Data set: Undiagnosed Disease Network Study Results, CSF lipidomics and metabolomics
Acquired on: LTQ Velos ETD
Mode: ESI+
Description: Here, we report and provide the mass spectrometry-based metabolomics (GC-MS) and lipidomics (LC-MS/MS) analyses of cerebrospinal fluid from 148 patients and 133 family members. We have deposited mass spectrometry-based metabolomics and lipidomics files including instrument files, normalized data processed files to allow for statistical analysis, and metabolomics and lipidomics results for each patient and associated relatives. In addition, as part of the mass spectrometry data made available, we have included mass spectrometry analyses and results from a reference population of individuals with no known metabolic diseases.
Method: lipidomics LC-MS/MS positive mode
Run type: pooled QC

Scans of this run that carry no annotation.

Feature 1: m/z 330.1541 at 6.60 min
m/e|Abund
186.0302|0.07
187.0987|1.00
188.1095|0.36
227.1159|0.07
269.0580|0.55
270.1540|0.39
312.2944|0.04
330.1510|0.20

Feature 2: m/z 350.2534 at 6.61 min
m/e|Abund
115.0935|0.15
133.1042|0.06
143.0885|0.16
171.1197|1.00
218.1568|0.08
350.2534|0.09

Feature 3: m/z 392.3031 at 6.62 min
m/e|Abund
93.0720|0.07
113.0601|0.13
149.0232|1.00
150.0267|0.44
165.0274|0.21
170.9436|0.07
186.0583|0.22
245.2211|0.09
351.1301|0.29
369.1384|0.19

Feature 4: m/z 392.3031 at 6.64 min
m/e|Abund
149.0541|0.53
149.9547|0.26
165.0965|0.29
167.0901|0.24
279.1530|0.39
280.1645|1.00
351.0682|0.78
369.1482|0.25
374.2831|0.38
375.2031|0.26

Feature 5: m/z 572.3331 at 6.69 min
m/e|Abund
183.9990|1.00
554.3876|0.05
563.8622|0.10

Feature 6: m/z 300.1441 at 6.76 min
m/e|Abund
164.1227|0.06
211.2380|0.07
226.2547|0.20
240.0713|0.08
241.0550|0.14
242.1412|0.07
265.3067|0.14
281.3134|0.23
282.3177|1.00
283.2504|0.65

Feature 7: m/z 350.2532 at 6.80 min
m/e|Abund
115.0936|0.16
117.0729|0.04
133.1043|0.06
143.0887|0.16
171.1199|1.00
218.1570|0.08
350.2540|0.10

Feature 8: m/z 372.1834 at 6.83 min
m/e|Abund
143.0691|0.39
144.0911|0.88
145.1155|0.24
161.1101|0.05
186.1206|0.06
269.3066|0.05
339.3360|0.24
340.2432|0.49
354.2545|1.00
355.2712|0.92

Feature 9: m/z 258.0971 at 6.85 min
m/e|Abund
132.1007|0.16
186.1247|0.21
187.1396|0.13
200.1211|0.32
201.1533|0.30
215.8938|0.42
220.0116|0.22
230.2701|0.22
240.2538|1.00
241.1840|0.54

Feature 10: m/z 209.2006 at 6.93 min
m/e|Abund
121.0752|0.07
139.0848|0.16
148.9909|0.85
166.2020|0.05
167.0492|0.49
182.1903|0.25
189.9289|0.07
191.0448|1.00
192.0616|0.19

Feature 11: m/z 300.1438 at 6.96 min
m/e|Abund
168.0878|0.14
187.0776|0.10
223.1951|0.13
240.0601|0.20
241.1053|0.12
242.2469|0.13
257.1692|0.09
264.2859|0.19
282.2021|0.34
283.1790|1.00

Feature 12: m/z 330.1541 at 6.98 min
m/e|Abund
144.9910|0.29
186.0150|0.84
254.2557|0.28
258.1914|0.32
268.2908|0.63
270.1874|1.00
294.0048|0.27
311.2291|0.38
312.2964|0.78
313.2093|0.53

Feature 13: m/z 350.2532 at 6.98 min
m/e|Abund
115.0936|0.16
117.0729|0.04
133.1043|0.06
143.0887|0.17
171.1199|1.00
218.1570|0.08
350.2540|0.09

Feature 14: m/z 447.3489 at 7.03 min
m/e|Abund
129.0683|0.34
131.0463|0.43
191.0829|0.17
192.1090|0.22
209.1078|0.85
210.1003|0.47
401.3584|0.13
429.4259|0.36
430.4672|0.88
431.4923|1.00

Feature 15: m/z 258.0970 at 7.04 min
m/e|Abund
90.0769|0.19
183.1312|0.27
187.1458|0.19
198.1448|0.12
199.0598|0.12
200.0408|0.37
215.2523|0.17
230.1431|0.30
240.2418|1.00
241.1497|0.51

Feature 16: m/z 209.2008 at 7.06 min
m/e|Abund
139.1597|0.17
149.0311|0.81
153.1887|0.06
167.0874|0.48
190.9868|1.00
192.0494|0.20

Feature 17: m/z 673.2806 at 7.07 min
m/e|Abund
198.9921|0.06
331.0859|0.17
387.1484|0.19
505.0943|0.22
561.1559|1.00
617.2192|0.68
673.2823|0.14

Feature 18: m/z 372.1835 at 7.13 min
m/e|Abund
106.0750|0.04
186.1220|0.05
229.1873|0.05
298.2769|0.05
311.3217|0.07
312.2245|0.19
353.2100|0.07
354.2283|0.17
355.1565|0.22
372.1855|1.00

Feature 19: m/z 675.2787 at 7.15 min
m/e|Abund
563.2468|0.07
618.4466|0.05
619.2421|1.00
666.9164|0.06

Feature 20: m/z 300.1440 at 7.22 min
m/e|Abund
168.1528|0.18
228.0867|0.24
230.2448|0.31
240.1362|0.19
241.1473|0.19
254.2971|0.38
265.1757|0.33
281.1826|0.16
282.1632|1.00
283.2383|0.93

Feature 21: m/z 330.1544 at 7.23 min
m/e|Abund
186.0112|0.89
207.1161|0.27
268.2485|0.55
269.2147|0.34
270.2045|1.00
271.2255|0.58
289.0858|0.28
311.1949|0.51
312.2802|0.59
313.3252|0.46

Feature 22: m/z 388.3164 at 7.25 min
m/e|Abund
130.1730|0.09
133.0860|0.50
160.0282|0.94
206.0426|0.11
254.2487|0.17
255.2509|0.38
269.2473|1.00
283.9356|0.09
347.1931|0.11
357.8608|0.09

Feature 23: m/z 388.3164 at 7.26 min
m/e|Abund
128.9634|0.07
255.2875|0.10
260.1005|0.11
269.2388|0.23
328.2149|0.21
332.1995|0.07
347.1672|0.16
352.1837|0.09
370.2991|0.41
371.2050|1.00

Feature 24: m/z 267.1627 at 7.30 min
m/e|Abund
97.0751|0.28
109.1063|0.24
130.0612|0.31
151.0585|0.31
163.1531|0.22
169.1420|0.28
176.2078|1.00
177.2256|0.47
231.1477|0.31
239.2065|0.20

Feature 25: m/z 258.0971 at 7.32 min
m/e|Abund
58.8884|0.18
180.1419|0.19
187.1123|0.32
188.1945|0.21
201.2364|0.49
202.1785|0.25
215.2599|0.20
216.8837|0.24
240.2661|1.00
241.1696|0.75

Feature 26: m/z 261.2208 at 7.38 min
m/e|Abund
121.1344|0.06
135.1193|0.10
147.1194|0.06
149.1576|0.13
161.1912|0.07
163.1583|0.16
173.1500|0.07
177.1725|0.05
187.1639|0.07
243.2288|1.00

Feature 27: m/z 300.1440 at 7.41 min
m/e|Abund
71.9881|0.07
254.2227|1.00
264.1343|0.05
282.2926|0.12
283.3274|0.09

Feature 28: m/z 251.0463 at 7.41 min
m/e|Abund
123.0865|0.20
151.1178|0.17
153.0200|0.16
175.0463|0.27
191.2307|0.34
193.1055|0.25
205.1266|0.26
209.2002|0.29
215.1008|0.50
233.1558|1.00

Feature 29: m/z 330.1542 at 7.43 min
m/e|Abund
186.0171|1.00
207.1111|0.14
258.0905|0.25
268.1933|0.35
269.2203|0.24
270.2687|0.75
271.2315|0.24
311.3102|0.21
312.1786|0.56
313.1677|0.36

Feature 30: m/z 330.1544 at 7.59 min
m/e|Abund
83.0360|0.38
145.1055|0.31
186.0460|1.00
211.2040|0.38
258.1984|0.54
270.2195|0.43
281.2694|0.33
311.3099|0.36
312.2424|0.64
313.2749|0.37

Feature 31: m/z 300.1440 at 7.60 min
m/e|Abund
90.0414|1.00
163.1684|0.06
198.2147|0.07
225.1747|0.05
240.0569|0.09
240.9612|0.06
265.2676|0.10
268.2218|0.23
282.2035|0.42
283.2407|0.38

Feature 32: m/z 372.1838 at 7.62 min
m/e|Abund
133.1160|0.29
186.1268|0.39
283.3189|1.00
312.2446|0.46
315.2915|0.26
316.1885|0.64
353.3333|0.43
354.3821|0.81
355.2544|0.62
356.2102|0.28

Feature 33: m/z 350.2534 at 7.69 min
m/e|Abund
115.0937|0.16
117.0729|0.04
133.1043|0.06
143.0887|0.16
171.1199|1.00
218.1571|0.08
350.2540|0.09

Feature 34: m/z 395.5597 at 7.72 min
m/e|Abund
94.0798|0.07
95.0861|1.00
238.9848|0.04
264.9641|0.04

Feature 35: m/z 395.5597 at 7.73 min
m/e|Abund
94.1172|0.07
95.0670|1.00
335.1631|0.04
336.1751|0.05
337.0611|0.04
359.1566|0.06
376.6795|0.10
378.3767|0.09

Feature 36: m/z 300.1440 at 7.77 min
m/e|Abund
145.9844|0.13
168.0340|0.09
226.2727|0.10
240.2661|0.26
243.1985|0.16
257.3088|0.09
264.1987|0.14
268.3069|0.20
282.1366|1.00
283.2232|0.47

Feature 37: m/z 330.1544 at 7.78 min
m/e|Abund
145.0677|0.32
186.1325|1.00
260.1318|0.31
268.2383|0.58
269.3133|0.41
270.2583|0.61
274.1319|0.71
292.1848|0.59
311.2322|0.49
312.2798|0.69

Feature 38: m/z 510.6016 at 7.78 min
m/e|Abund
133.0840|0.06
134.0903|0.04
162.1105|0.10
163.1168|0.49
164.1230|0.33
191.0896|0.40
192.0957|1.00
193.1017|0.35
210.1286|0.74
255.2320|0.14

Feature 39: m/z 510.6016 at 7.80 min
m/e|Abund
163.1130|0.14
164.1248|0.05
191.1234|0.18
192.0978|0.37
193.1045|0.14
209.2332|0.08
210.1225|1.00
211.1139|0.06
490.7426|0.05
493.4119|0.25

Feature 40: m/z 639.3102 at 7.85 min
m/e|Abund
393.0864|0.05
394.0894|0.08
395.0915|0.08
526.1838|0.15
527.1862|0.30
582.2457|0.26
583.2484|1.00
639.3113|0.15

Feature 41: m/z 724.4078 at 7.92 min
m/e|Abund
436.8160|0.09
637.3133|0.27
638.2959|1.00
666.4648|0.28
675.2241|0.33
688.6738|0.11
690.4465|0.15
693.6979|0.11
702.8824|0.12
706.5948|0.36

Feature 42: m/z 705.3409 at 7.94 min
m/e|Abund
184.0041|0.21
375.2865|0.10
503.4581|0.12
637.3594|0.17
646.4737|0.14
667.4386|0.11
675.3290|0.36
677.4162|0.18
686.5297|0.09
696.7416|1.00

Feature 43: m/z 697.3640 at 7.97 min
m/e|Abund
637.2827|1.00
638.3930|0.11
659.2507|0.29
660.3013|0.10
688.5529|0.08

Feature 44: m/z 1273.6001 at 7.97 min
m/e|Abund
337.0246|0.07
393.0881|0.12
525.1783|0.34
581.2426|1.00
637.3054|0.23

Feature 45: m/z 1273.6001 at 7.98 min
m/e|Abund
525.1637|0.13
581.2285|0.40
637.2949|1.00

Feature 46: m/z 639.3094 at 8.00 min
m/e|Abund
393.0866|0.05
394.0897|0.08
395.0918|0.07
526.1843|0.16
527.1868|0.31
582.2462|0.24
583.2491|1.00
639.3120|0.14

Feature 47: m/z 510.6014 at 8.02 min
m/e|Abund
133.0841|0.06
134.0904|0.05
162.1107|0.09
163.1168|0.50
164.1230|0.32
191.0897|0.42
192.0957|1.00
193.1017|0.36
210.1286|0.76

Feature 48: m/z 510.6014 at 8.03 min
m/e|Abund
163.0841|0.13
191.1052|0.17
192.0832|0.39
193.0818|0.14
209.1844|0.07
210.0861|1.00
211.0856|0.06
464.5519|0.38
491.5721|0.39
492.5383|0.60

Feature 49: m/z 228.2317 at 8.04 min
m/e|Abund
88.1041|1.00
102.0771|0.69
111.1339|0.08
144.1519|0.19
169.1423|0.16
175.1868|0.23
186.1167|0.15
191.1705|0.28
210.1326|0.32
211.1920|0.50

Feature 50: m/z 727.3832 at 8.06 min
m/e|Abund
313.1198|0.06
369.1822|0.40
370.1853|0.06
557.2059|0.21
613.2680|0.86
614.2722|0.20
669.3306|1.00
670.3349|0.29
727.3865|0.04

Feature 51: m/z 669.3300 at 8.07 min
m/e|Abund
181.0265|0.23
283.1102|0.14
313.1208|0.34
369.1833|1.00
370.1869|0.18
557.2084|0.50
558.2110|0.13
613.2709|0.79
614.2744|0.24
669.3335|0.35

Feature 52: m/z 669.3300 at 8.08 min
m/e|Abund
369.9968|0.23
557.8281|0.33
613.2081|0.67
613.8439|1.00

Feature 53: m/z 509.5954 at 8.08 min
m/e|Abund
133.0839|0.08
162.1105|0.28
163.1167|0.59
164.1230|0.20
190.0832|0.09
191.0895|0.81
192.0956|1.00
193.1017|0.23
209.1221|0.42
210.1285|0.46

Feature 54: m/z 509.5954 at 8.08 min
m/e|Abund
162.0946|0.10
163.1252|0.15
190.1001|0.07
191.0707|0.37
192.0684|0.45
193.0575|0.12
209.0958|0.74
210.0703|0.84
490.5601|0.45
491.5293|1.00

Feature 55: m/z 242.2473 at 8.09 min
m/e|Abund
88.0684|1.00
96.0701|0.10
97.0875|0.10
178.1140|0.10
182.1194|0.18
183.1034|0.15
200.2560|0.19
206.1819|0.08
207.1938|0.12
223.8581|0.44

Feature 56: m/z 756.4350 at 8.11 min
m/e|Abund
200.9808|0.06
313.1210|0.07
339.7869|0.06
369.1827|0.27
424.9511|0.06
472.1642|0.07
509.5409|0.06
557.2062|0.26
613.2674|0.89
669.3305|1.00

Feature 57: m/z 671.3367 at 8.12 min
m/e|Abund
181.0260|0.20
314.1234|0.20
369.1825|0.49
370.1858|0.74
371.1883|0.45
558.2097|0.38
559.2119|0.46
614.2720|0.56
615.2753|1.00
671.3385|0.57

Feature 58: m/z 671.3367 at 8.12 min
m/e|Abund
369.2739|0.06
370.2773|0.08
558.3025|0.09
613.7943|0.38
614.4022|1.00
615.0920|0.38

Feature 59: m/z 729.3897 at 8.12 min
m/e|Abund
369.1833|0.28
370.1866|0.26
371.1874|0.13
558.2074|0.21
613.2653|0.19
614.2710|0.79
615.2756|0.47
669.3344|0.22
670.3353|1.00
671.3382|0.65

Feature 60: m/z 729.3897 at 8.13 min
m/e|Abund
669.3563|0.17
670.3290|1.00
671.3174|0.22

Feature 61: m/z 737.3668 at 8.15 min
m/e|Abund
181.0259|0.05
283.1090|0.05
313.1196|0.14
369.1822|0.62
557.2064|0.34
613.2683|1.00
669.3308|0.80

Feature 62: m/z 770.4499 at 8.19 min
m/e|Abund
669.3113|1.00
670.0505|0.05
671.3096|0.05

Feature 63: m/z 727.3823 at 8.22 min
m/e|Abund
313.1241|0.09
366.2661|0.05
369.1826|0.37
374.0701|0.06
385.9568|0.05
488.7649|0.07
557.2017|0.21
613.2680|0.81
632.4290|0.06
669.3304|1.00

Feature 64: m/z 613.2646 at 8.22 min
m/e|Abund
181.0263|0.29
283.1099|0.20
313.1203|0.84
314.1240|0.12
369.1830|1.00
370.1864|0.18
501.1447|0.11
557.2078|0.86
558.2104|0.23
613.2702|0.59

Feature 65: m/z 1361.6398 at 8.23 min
m/e|Abund
691.3125|0.62
692.3157|1.00
693.3194|0.59

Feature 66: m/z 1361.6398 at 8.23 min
m/e|Abund
691.3486|0.60
692.3687|1.00
693.3446|0.61

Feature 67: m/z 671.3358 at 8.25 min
m/e|Abund
181.0258|0.23
313.1197|0.24
369.1823|0.58
370.1855|0.87
371.1881|0.47
558.2094|0.46
559.2115|0.44
614.2718|0.69
615.2751|1.00
671.3383|0.56

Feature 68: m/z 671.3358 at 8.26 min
m/e|Abund
369.1817|0.05
370.1688|0.07
558.2427|0.07
559.2137|0.06
613.5377|0.16
614.3560|1.00
615.2106|0.91

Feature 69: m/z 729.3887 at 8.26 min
m/e|Abund
669.4082|0.19
670.3076|1.00
671.2849|0.45

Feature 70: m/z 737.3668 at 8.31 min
m/e|Abund
283.1094|0.04
313.1199|0.10
369.1824|0.55
557.2059|0.33
613.2684|1.00
669.3311|0.95

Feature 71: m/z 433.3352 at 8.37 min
m/e|Abund
162.1107|0.19
163.1168|0.65
191.1119|0.09
192.0958|0.04
204.0991|0.05
205.1053|1.00
206.1113|0.95
223.1381|0.63
372.3094|0.06
373.3152|0.23

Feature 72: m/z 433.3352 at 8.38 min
m/e|Abund
205.1444|0.14
206.1543|0.13
223.1673|1.00
372.4013|0.05
373.3485|0.16
400.3554|0.21
401.3112|0.62
414.3735|0.09
415.3451|0.15

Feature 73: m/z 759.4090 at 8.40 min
m/e|Abund
241.0623|0.07
245.0936|0.12
371.1977|0.05
401.2086|1.00
402.2121|0.13
701.3583|0.30
702.3607|0.07

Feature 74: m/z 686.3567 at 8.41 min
m/e|Abund
133.0864|0.28
184.0737|0.42
300.2995|0.24
325.9936|0.21
386.2124|0.26
401.2098|0.24
446.8262|0.21
493.0780|0.22
569.4000|0.32
571.4059|1.00

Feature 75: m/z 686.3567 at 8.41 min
m/e|Abund
468.2542|0.04
569.3153|0.04
571.5045|0.08
669.2853|1.00

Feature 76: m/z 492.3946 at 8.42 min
m/e|Abund
91.0876|0.22
117.0643|0.22
139.1503|0.18
164.1231|1.00
192.1179|0.90
193.1242|0.25
245.0475|0.23
279.7970|0.18
292.2492|0.22
429.2598|0.20

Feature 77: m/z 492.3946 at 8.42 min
m/e|Abund
192.2334|0.12
434.3589|0.24
447.1712|0.33
463.7009|0.26
464.6926|1.00
473.4825|0.08
474.4409|0.27
475.4175|0.12
483.2654|0.33
484.0068|0.15

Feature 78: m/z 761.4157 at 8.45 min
m/e|Abund
241.0620|0.13
245.0938|0.21
246.0968|0.11
401.2085|0.72
402.2117|1.00
403.2144|0.41
693.3165|0.12
695.3168|0.11
702.3599|0.14
703.3634|0.14

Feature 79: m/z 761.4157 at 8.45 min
m/e|Abund
701.5723|0.15
702.3604|1.00
703.2773|0.21

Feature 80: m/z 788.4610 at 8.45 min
m/e|Abund
189.0304|0.04
241.0623|0.11
245.0936|0.13
401.2085|1.00
701.3557|0.09

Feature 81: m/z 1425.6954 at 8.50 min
m/e|Abund
723.3164|0.62
724.3450|1.00
725.3120|0.57

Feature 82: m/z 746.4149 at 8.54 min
m/e|Abund
189.0310|0.08
241.0624|0.16
245.0936|0.26
401.2085|1.00
701.3583|0.05

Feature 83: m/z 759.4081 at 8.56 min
m/e|Abund
241.0625|0.08
245.0935|0.19
401.2082|1.00
459.2136|0.05
701.3584|0.14

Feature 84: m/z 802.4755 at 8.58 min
m/e|Abund
701.2834|1.00
709.2242|0.14
739.2571|0.34
742.3162|0.10

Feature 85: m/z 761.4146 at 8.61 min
m/e|Abund
241.0603|0.10
245.0936|0.25
246.0967|0.15
401.2081|0.78
402.2118|1.00
403.2143|0.32
693.3149|0.10
694.3170|0.12
695.3173|0.13
702.3580|0.14

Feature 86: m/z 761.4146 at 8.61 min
m/e|Abund
701.4888|0.11
702.4098|1.00
703.3683|0.46

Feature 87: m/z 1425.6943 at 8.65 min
m/e|Abund
723.3600|0.64
724.3712|1.00
725.3835|0.59

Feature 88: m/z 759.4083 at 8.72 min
m/e|Abund
241.0621|0.12
245.0933|0.18
401.2084|1.00
701.3564|0.12

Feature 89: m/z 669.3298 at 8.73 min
m/e|Abund
181.0263|0.21
283.1099|0.13
313.1204|0.34
369.1830|1.00
370.1865|0.16
557.2079|0.53
558.2104|0.12
613.2702|0.83
614.2738|0.22
669.3327|0.35

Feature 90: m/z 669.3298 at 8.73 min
m/e|Abund
369.2600|0.11
557.2569|0.11
613.2957|1.00

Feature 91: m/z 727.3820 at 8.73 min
m/e|Abund
239.0315|0.33
369.1822|0.09
371.1254|0.30
427.1875|1.00
428.1909|0.19
613.2681|0.16
615.2103|0.13
669.3309|0.14
671.2723|0.18
672.2742|0.06

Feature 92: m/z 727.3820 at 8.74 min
m/e|Abund
427.1591|0.44
428.2817|0.06
613.2493|0.06
669.3438|0.87
670.3705|0.19
671.2646|1.00
672.3273|0.25

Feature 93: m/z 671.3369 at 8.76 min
m/e|Abund
313.1198|0.28
314.1235|0.26
369.1825|0.66
370.1858|0.97
371.1883|0.45
558.2097|0.56
559.2119|0.47
614.2722|0.91
615.2754|1.00
671.3385|0.55

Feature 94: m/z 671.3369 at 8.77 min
m/e|Abund
369.2296|0.05
370.2414|0.05
558.2256|0.06
613.7438|0.28
614.3867|1.00
615.1998|0.33

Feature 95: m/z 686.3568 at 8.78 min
m/e|Abund
571.5018|0.07
627.5588|0.13
628.6859|0.05
630.3740|0.11
639.5575|0.04
654.6439|0.04
667.3513|0.05
668.5480|0.16
669.4234|1.00
671.6849|0.04

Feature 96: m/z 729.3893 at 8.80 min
m/e|Abund
427.1962|0.06
428.2200|0.05
613.2507|0.08
614.2263|0.19
669.3124|0.61
670.3503|1.00
671.3947|0.10
672.3518|0.08
673.3617|0.05

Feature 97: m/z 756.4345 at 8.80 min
m/e|Abund
613.2980|0.22
669.3077|1.00
670.3293|0.13
697.5867|0.06
738.5236|0.07

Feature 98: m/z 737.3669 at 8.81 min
m/e|Abund
181.0258|0.06
283.1090|0.07
313.1197|0.22
369.1823|0.62
557.2064|0.48
613.2683|1.00
669.3311|0.64

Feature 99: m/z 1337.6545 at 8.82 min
m/e|Abund
557.1863|0.11
613.2314|0.40
669.2924|1.00

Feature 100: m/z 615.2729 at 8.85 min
m/e|Abund
181.0259|0.08
313.1197|0.45
314.1234|0.58
315.1255|0.45
369.1824|0.11
370.1857|0.21
371.1884|0.22
558.2097|0.24
559.2116|1.00
615.2751|0.56

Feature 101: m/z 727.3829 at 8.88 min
m/e|Abund
540.0390|0.38
609.2505|0.11
660.4016|0.05
669.4081|1.00
671.4736|0.12

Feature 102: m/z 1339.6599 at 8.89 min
m/e|Abund
557.1995|0.08
558.1600|0.11
559.1868|0.04
613.2312|0.31
614.2433|0.41
615.3047|0.22
669.3225|0.59
670.3250|1.00
671.3102|0.63

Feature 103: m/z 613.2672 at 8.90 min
m/e|Abund
181.0260|0.07
189.0311|0.05
227.0469|0.06
245.0938|0.09
283.1093|0.13
313.1198|1.00
369.1825|0.29
501.1435|0.08
557.2064|0.84
613.2687|0.35

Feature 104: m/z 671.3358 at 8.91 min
m/e|Abund
181.0259|0.22
314.1233|0.23
369.1823|0.58
370.1857|0.82
371.1881|0.45
558.2093|0.42
559.2119|0.45
614.2721|0.66
615.2754|1.00
671.3386|0.53

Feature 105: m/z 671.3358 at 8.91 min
m/e|Abund
369.2267|0.05
370.2004|0.06
558.2125|0.08
559.1979|0.06
613.3469|0.11
614.3498|0.95
615.2483|1.00

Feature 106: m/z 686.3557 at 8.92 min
m/e|Abund
562.1550|0.06
627.3456|0.05
668.7397|0.10
669.4042|1.00

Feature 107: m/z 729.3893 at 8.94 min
m/e|Abund
613.3593|0.06
614.3009|0.10
669.2885|0.54
670.3979|1.00
671.3876|0.17
711.3408|0.06

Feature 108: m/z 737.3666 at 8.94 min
m/e|Abund
181.0255|0.05
195.0415|0.09
283.1086|0.07
313.1199|0.17
369.1820|0.58
546.2551|0.07
557.2064|0.44
613.2684|1.00
669.3311|0.62

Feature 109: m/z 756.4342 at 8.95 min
m/e|Abund
538.2794|0.05
612.4058|0.05
613.2850|0.12
669.2896|1.00
670.2982|0.07
683.3520|0.05
698.4238|0.06
707.2106|0.07
707.8511|0.06
713.4821|0.06

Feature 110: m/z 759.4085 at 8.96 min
m/e|Abund
227.0680|0.51
241.0629|0.09
245.0932|0.18
363.1713|0.12
401.2087|1.00
419.2334|0.10
557.1924|0.08
575.3502|0.33
691.3074|0.12
701.3585|0.23

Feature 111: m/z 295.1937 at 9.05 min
m/e|Abund
185.2086|0.14
195.0660|0.08
221.2318|0.08
235.1156|0.16
249.2032|0.14
252.2870|0.13
260.2572|0.10
263.2933|0.66
277.2220|1.00
278.3190|0.27

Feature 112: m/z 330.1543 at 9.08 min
m/e|Abund
145.0698|0.23
185.9482|0.86
207.1523|0.17
217.1658|0.20
258.1477|0.24
283.3263|0.37
295.2899|0.18
311.3013|0.26
312.2628|0.36
313.2274|1.00

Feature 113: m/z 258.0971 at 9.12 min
m/e|Abund
168.1497|0.16
196.0975|0.07
197.1780|0.13
198.1922|0.28
202.1545|0.06
212.2140|0.18
216.8878|0.18
239.2744|0.13
240.2358|1.00
241.1946|0.74

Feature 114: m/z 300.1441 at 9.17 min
m/e|Abund
130.0746|0.07
143.0906|0.06
170.8764|0.08
200.0630|0.05
226.0845|0.06
232.1723|0.08
242.0422|0.04
254.1812|0.05
282.1620|0.36
283.2007|1.00

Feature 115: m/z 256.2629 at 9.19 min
m/e|Abund
107.1115|0.27
114.0957|0.16
135.0956|0.34
139.1812|0.24
158.1674|0.24
172.1445|0.27
200.1528|0.39
212.2100|0.38
228.2725|0.33
238.2004|1.00

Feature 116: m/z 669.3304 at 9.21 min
m/e|Abund
195.0419|0.99
229.0990|0.33
245.0940|0.34
313.1201|0.22
363.1725|0.14
369.2132|1.00
385.2140|0.67
557.2070|0.83
613.2689|1.00
669.3284|0.36

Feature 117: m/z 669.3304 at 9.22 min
m/e|Abund
369.2232|0.22
385.2140|0.15
557.2340|0.07
613.2804|1.00

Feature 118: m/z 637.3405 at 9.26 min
m/e|Abund
165.0311|0.18
241.0624|0.09
297.1251|0.14
353.1877|1.00
525.2201|0.25
581.2822|0.81
637.3416|0.68
